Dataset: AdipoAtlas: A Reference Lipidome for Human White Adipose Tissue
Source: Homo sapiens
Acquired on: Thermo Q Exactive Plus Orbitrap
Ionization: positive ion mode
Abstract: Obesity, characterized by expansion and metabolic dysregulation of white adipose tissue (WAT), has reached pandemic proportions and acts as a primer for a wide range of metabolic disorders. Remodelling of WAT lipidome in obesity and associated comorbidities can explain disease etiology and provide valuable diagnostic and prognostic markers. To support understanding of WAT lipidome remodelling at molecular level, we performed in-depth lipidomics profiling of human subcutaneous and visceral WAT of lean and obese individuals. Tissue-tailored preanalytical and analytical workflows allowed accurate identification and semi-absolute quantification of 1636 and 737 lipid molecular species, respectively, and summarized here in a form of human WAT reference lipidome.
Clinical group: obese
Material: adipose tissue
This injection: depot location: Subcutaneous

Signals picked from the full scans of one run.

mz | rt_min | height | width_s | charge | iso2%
200.997 | 9.39 | 2.3e6 | 2 | - | -
165.051 | 9.39 | 2.1e6 | 3 | - | -
214.096 | 9.39 | 4.0e5 | 4 | - | -
490.286 | 9.40 | 2.5e6 | 6 | 1 | 4
439.609 | 9.40 | 2.2e5 | 25 | 3 | -
650.898 | 9.41 | 1.3e6 | 49 | - | -
158.154 | 9.41 | 6.4e5 | 36 | - | -
175.985 | 9.45 | 1.1e6 | 91 | - | -
200.997 | 9.50 | 2.6e6 | 8 | - | -
165.051 | 9.50 | 2.5e6 | 6 | - | -
159.970 | 9.51 | 1.4e6 | 44 | - | -
223.097 | 9.51 | 3.1e5 | 5 | - | -
606.370 | 9.55 | 8.3e5 | 24 | - | -
560.308 | 9.56 | 2.2e5 | 12 | 1 | -
165.051 | 9.58 | 2.2e6 | 7 | - | -
210.059 | 9.60 | 8.0e5 | 9 | - | -
171.149 | 9.60 | 4.9e5 | 23 | - | -
223.097 | 9.61 | 2.9e5 | 29 | - | -
607.373 | 9.61 | 2.3e5 | 21 | - | -
594.378 | 9.63 | 3.1e5 | 31 | - | -
260.186 | 9.64 | 6.0e5 | 5 | 1 | -
606.872 | 9.64 | 5.0e5 | 23 | - | -
211.013 | 9.64 | 7.9e5 | 32 | - | -
650.396 | 9.66 | 1.9e6 | 48 | 1 | -
180.979 | 9.67 | 1.0e6 | 27 | - | -
158.973 | 9.67 | 7.8e5 | 10 | - | -
162.969 | 9.67 | 4.1e5 | 18 | - | -
158.973 | 9.71 | 7.5e5 | 5 | - | -
200.997 | 9.74 | 2.5e6 | 3 | - | -
454.284 | 9.76 | 3.9e5 | 23 | - | -
591.347 | 9.76 | 3.2e5 | 111 | - | -
618.334 | 9.82 | 3.9e5 | 13 | 1 | -
241.204 | 9.82 | 3.1e5 | 8 | 2 | -
534.313 | 9.83 | 1.5e6 | 6 | 1 | 4
158.973 | 9.83 | 7.6e5 | 14 | - | -
616.893 | 9.83 | 1.9e5 | 29 | - | -
616.391 | 9.88 | 2.7e5 | 31 | - | -
454.619 | 9.88 | 2.6e5 | 16 | - | -
200.997 | 9.89 | 2.4e6 | 8 | - | -
628.383 | 9.89 | 9.0e5 | 24 | - | -
156.079 | 9.89 | 2.9e5 | 6 | - | -
629.386 | 9.92 | 2.1e5 | 23 | - | -
255.227 | 9.93 | 1.7e6 | 6 | 1 | -
162.969 | 9.94 | 3.5e5 | 7 | - | -
246.170 | 9.96 | 8.2e5 | 7 | 1 | -
162.969 | 10.00 | 3.4e5 | 3 | - | -
211.013 | 10.02 | 8.0e5 | 5 | - | -
214.095 | 10.02 | 4.2e5 | 48 | - | -
170.027 | 10.02 | 2.0e5 | 32 | - | -
628.885 | 10.03 | 5.6e5 | 24 | - | -
672.409 | 10.04 | 1.5e6 | 49 | 2 | -
503.294 | 10.06 | 2.2e5 | 53 | 1 | -
158.013 | 10.07 | 1.5e6 | 11 | - | -
180.979 | 10.09 | 9.3e5 | 17 | - | -
211.013 | 10.11 | 8.3e5 | 6 | - | -
210.059 | 10.12 | 8.5e5 | 37 | - | -
673.412 | 10.12 | 4.4e5 | 46 | - | -
223.097 | 10.12 | 2.8e5 | 8 | - | -
162.969 | 10.13 | 3.9e5 | 8 | - | -
158.013 | 10.15 | 1.6e6 | 7 | - | -
180.979 | 10.22 | 9.4e5 | 68 | - | -
162.969 | 10.24 | 3.5e5 | 7 | - | -
578.339 | 10.25 | 8.7e5 | 6 | 1 | 6
468.960 | 10.25 | 5.0e5 | 44 | 3 | -
662.360 | 10.27 | 2.1e5 | 12 | - | -
211.013 | 10.30 | 9.1e5 | 4 | - | -
158.973 | 10.30 | 7.3e5 | 12 | 1 | -
340.197 | 10.30 | 2.5e5 | 8 | 2 | -
235.173 | 10.33 | 1.1e6 | 6 | 1 | -
232.155 | 10.34 | 6.0e5 | 7 | - | -
650.396 | 10.35 | 9.0e5 | 23 | 2 | -
167.049 | 10.36 | 4.3e5 | 170 | - | -
210.059 | 10.37 | 8.0e5 | 7 | - | -
638.404 | 10.38 | 2.5e5 | 33 | - | -
165.051 | 10.39 | 2.6e6 | 26 | 1 | -
200.997 | 10.39 | 2.5e6 | 33 | - | -
199.039 | 10.39 | 1.1e6 | 146 | - | -
184.003 | 10.39 | 2.3e5 | 106 | - | -
694.422 | 10.40 | 1.1e6 | 48 | 2 | -
214.085 | 10.43 | 6.3e5 | 9 | - | -
210.059 | 10.44 | 8.6e5 | 13 | - | -
162.969 | 10.47 | 3.8e5 | 58 | - | -
165.051 | 10.47 | 2.4e6 | 5 | - | -
211.013 | 10.47 | 8.9e5 | 9 | - | -
235.913 | 10.48 | 6.3e5 | 185 | - | -
158.973 | 10.51 | 7.5e5 | 4 | - | -
233.915 | 10.52 | 6.7e5 | 116 | - | -
165.051 | 10.53 | 2.5e6 | 3 | - | -
200.997 | 10.53 | 2.3e6 | 6 | - | -
660.417 | 10.53 | 2.7e5 | 27 | - | -
484.304 | 10.53 | 2.2e5 | 42 | - | -
200.997 | 10.56 | 2.3e6 | 5 | - | -
165.051 | 10.56 | 2.2e6 | 3 | - | -
158.973 | 10.58 | 7.2e5 | 6 | - | -
158.154 | 10.60 | 6.3e5 | 54 | - | -
210.059 | 10.67 | 7.7e5 | 6 | - | -
622.365 | 10.67 | 4.7e5 | 7 | - | -
211.013 | 10.68 | 9.8e5 | 15 | - | -
159.970 | 10.69 | 1.5e6 | 73 | - | -
165.051 | 10.71 | 2.6e6 | 16 | - | -
